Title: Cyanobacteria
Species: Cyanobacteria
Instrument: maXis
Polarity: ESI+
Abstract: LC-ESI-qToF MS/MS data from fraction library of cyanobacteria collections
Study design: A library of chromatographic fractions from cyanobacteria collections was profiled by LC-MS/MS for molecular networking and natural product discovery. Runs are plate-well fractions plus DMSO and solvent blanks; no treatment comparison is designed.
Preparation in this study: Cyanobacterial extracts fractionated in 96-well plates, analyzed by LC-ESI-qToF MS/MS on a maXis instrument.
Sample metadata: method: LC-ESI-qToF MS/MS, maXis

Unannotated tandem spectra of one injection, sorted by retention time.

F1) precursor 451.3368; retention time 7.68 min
47.903:0.09 145.093:0.10 178.094:0.08
185.045:0.09 187.030:0.09 189.011:0.09
189.091:0.10 195.096:0.09 207.097:0.15
218.118:0.16 237.159:0.09 247.166:0.11
263.076:0.10 271.092:0.16 274.912:0.10
289.107:0.09 290.900:0.11 291.187:0.14
305.161:0.09 315.147:0.09 327.226:0.12
337.230:0.12 349.190:0.12 353.169:1.00
353.731:0.11 354.169:0.15 361.176:0.20
371.176:0.09 385.236:0.26 386.236:0.09
389.233:0.10 407.217:0.43 408.235:0.09
415.266:0.09 448.213:0.09 449.286:0.10

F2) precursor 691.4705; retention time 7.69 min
185.127:0.05 189.013:0.23 189.091:0.05
190.016:0.07 193.111:0.04 207.105:0.05
219.100:0.05 235.128:0.04 236.103:0.05
238.158:0.05 262.828:0.05 263.161:0.05
271.091:0.27 272.094:0.16 273.133:0.08
274.188:0.07 275.160:0.05 276.154:0.09
285.060:0.05 296.107:0.04 305.190:0.05
315.188:0.09 325.795:0.06 333.282:0.05
343.218:0.07 353.171:1.00 354.174:0.14
355.184:0.07 358.245:0.05 361.232:0.71
362.237:0.20 385.228:0.05 398.906:0.04
445.327:0.04 689.479:0.11 691.462:0.08

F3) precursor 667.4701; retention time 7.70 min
138.064:0.06 158.958:0.05 188.148:0.04
189.014:0.35 190.012:0.05 207.096:0.08
214.107:0.04 216.112:0.04 222.906:0.06
234.979:0.05 236.135:0.04 248.094:0.06
250.177:0.05 271.090:0.24 272.096:0.05
287.070:0.04 293.223:0.05 303.336:0.05
307.088:0.05 313.966:0.04 333.151:0.05
333.991:0.06 335.210:0.05 337.233:0.54
338.235:0.07 342.200:0.05 353.171:1.00
354.175:0.13 355.173:0.07 357.189:0.07
385.231:0.06 402.188:0.05 461.341:0.05
479.411:0.06 508.309:0.04 613.305:0.05

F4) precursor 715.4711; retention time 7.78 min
108.081:0.07 138.073:0.06 153.110:0.07
156.192:0.06 162.059:0.07 167.102:0.07
179.065:0.09 189.014:0.32 219.097:0.07
230.125:0.10 247.121:0.06 248.131:0.06
250.129:0.06 271.088:0.25 272.090:0.09
282.976:0.08 285.157:0.09 287.156:0.06
298.191:0.10 320.079:0.07 339.190:0.06
353.167:0.60 354.007:0.06 354.172:0.17
355.186:0.07 367.218:0.19 368.216:0.09
369.238:0.07 371.258:0.08 375.155:0.06
383.392:0.08 385.232:1.00 386.235:0.22
387.246:0.11 395.260:0.09 555.312:0.07

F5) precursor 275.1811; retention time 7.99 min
91.052:0.20 107.085:0.16 109.064:0.16
121.106:0.17 133.104:0.16 135.111:0.33
135.138:0.18 143.134:0.15 147.080:0.17
155.103:0.27 157.054:0.18 157.099:0.18
159.123:0.16 161.093:0.15 174.077:0.17
175.145:0.31 179.118:0.19 183.115:0.17
185.124:0.18 187.109:0.16 187.136:0.16
199.148:0.17 201.054:0.16 205.095:0.20
214.051:0.16 222.170:0.21 225.111:0.17
233.082:0.16 233.146:0.17 243.140:0.19
257.186:0.16 258.736:0.16 259.325:0.17
260.208:0.28 273.144:1.00 273.298:0.18

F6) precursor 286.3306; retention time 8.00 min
109.093:0.48 129.062:0.41 131.092:0.66
132.085:0.56 141.069:0.54 143.088:0.48
149.076:0.40 161.128:0.38 171.067:0.46
177.083:0.54 182.103:0.44 183.117:0.42
197.128:0.63 208.181:0.44 210.008:0.39
211.065:0.37 223.186:0.59 225.153:0.40
241.198:0.52 252.092:0.34 261.127:0.52
267.170:0.54 267.208:0.86 269.308:0.44
271.937:0.48 276.175:0.64 284.291:1.00

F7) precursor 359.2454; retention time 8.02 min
95.055:0.04 111.113:0.05 118.066:0.05
119.039:0.04 123.038:0.05 123.111:0.05
131.085:0.04 147.121:0.06 149.127:0.04
151.107:0.06 161.123:0.05 163.148:0.05
166.095:0.04 171.101:0.05 175.108:0.08
181.081:0.08 193.081:0.04 194.095:0.10
194.122:0.06 209.109:0.07 213.158:0.05
223.132:0.06 227.128:0.05 232.936:0.04
233.112:0.08 234.157:0.08 235.127:1.00
240.135:0.05 275.163:0.16 277.192:0.06
282.184:0.05 287.178:0.04 291.199:0.04
296.134:0.06 307.258:0.10 351.246:0.04

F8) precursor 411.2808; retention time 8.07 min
51.903:0.21 114.010:0.21 144.033:0.21
164.077:0.33 167.061:0.20 173.017:0.22
193.079:0.26 196.131:0.22 201.128:0.23
203.099:0.30 204.114:0.43 205.079:0.70
206.087:0.20 211.134:0.27 213.053:0.22
220.174:0.23 223.090:0.34 233.112:0.25
245.113:1.00 246.111:0.22 255.123:0.20
258.128:0.20 261.141:0.25 264.129:0.22
269.115:0.22 284.169:0.52 285.143:0.34
311.263:0.21 326.174:0.20 342.199:0.26
363.227:0.21 369.197:0.34 393.237:0.64
394.240:0.27 401.692:0.22 409.233:0.28

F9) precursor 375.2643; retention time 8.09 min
119.011:0.11 121.061:0.11 139.077:0.11
144.073:0.11 151.006:0.13 159.073:0.11
160.061:0.13 202.111:0.12 204.085:0.19
209.100:0.12 210.094:0.11 213.035:0.11
229.115:0.11 244.109:0.13 249.129:0.11
253.070:0.19 263.166:0.11 270.144:0.11
281.185:0.11 283.179:0.21 285.160:1.00
287.157:0.12 291.176:0.17 292.184:0.16
292.688:0.11 297.161:0.12 305.174:0.17
305.674:0.19 307.171:0.11 307.222:0.16
319.163:0.11 325.196:0.11 366.232:0.24
372.260:0.12 373.268:0.12 373.297:0.12

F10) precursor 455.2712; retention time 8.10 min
105.071:0.08 120.084:0.07 121.024:0.11
131.046:0.08 132.987:0.07 176.073:0.07
177.014:0.08 178.095:0.14 195.010:0.07
201.054:0.08 207.094:0.13 215.141:0.12
218.125:0.17 219.098:0.14 229.088:0.07
232.131:0.10 247.131:0.07 257.159:0.08
259.129:0.26 285.103:0.07 297.121:0.07
301.138:0.09 359.224:0.10 362.230:0.08
363.185:0.10 369.238:0.11 387.249:0.45
388.252:0.16 395.699:0.09 409.230:1.00
410.234:0.15 411.245:0.10 448.237:0.08
452.203:0.09 453.347:0.68 453.529:0.08

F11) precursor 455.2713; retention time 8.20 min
141.020:0.07 158.096:0.07 163.072:0.06
177.042:0.08 178.097:0.09 205.154:0.06
213.117:0.13 214.052:0.06 218.129:0.07
219.102:0.14 235.129:0.07 253.153:0.06
256.284:0.09 260.139:0.10 279.190:0.07
290.066:0.07 322.174:0.06 341.211:0.06
347.100:0.07 363.189:0.26 364.193:0.12
365.196:0.07 369.236:0.12 371.221:0.07
374.987:0.09 387.247:0.28 388.248:0.09
407.214:0.07 409.230:1.00 410.235:0.19
413.261:0.08 439.233:0.07 453.315:0.09
453.367:0.20 453.399:0.07 455.265:0.10

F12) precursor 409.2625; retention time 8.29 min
94.943:0.14 110.033:0.15 135.039:0.14
141.063:0.15 157.102:0.22 159.117:0.19
165.050:0.39 165.076:0.14 167.139:0.13
187.107:0.22 204.111:0.21 205.083:0.32
206.125:0.18 207.098:0.70 209.113:0.31
212.108:0.14 213.120:0.18 219.133:0.18
235.128:0.19 245.114:0.14 245.154:0.28
246.155:0.34 247.128:1.00 253.152:0.42
263.161:0.20 281.188:0.14 285.145:0.17
286.197:0.13 287.161:0.41 295.160:0.15
327.193:0.44 363.188:0.20 393.235:0.45
393.279:0.14 395.258:0.43 395.424:0.13
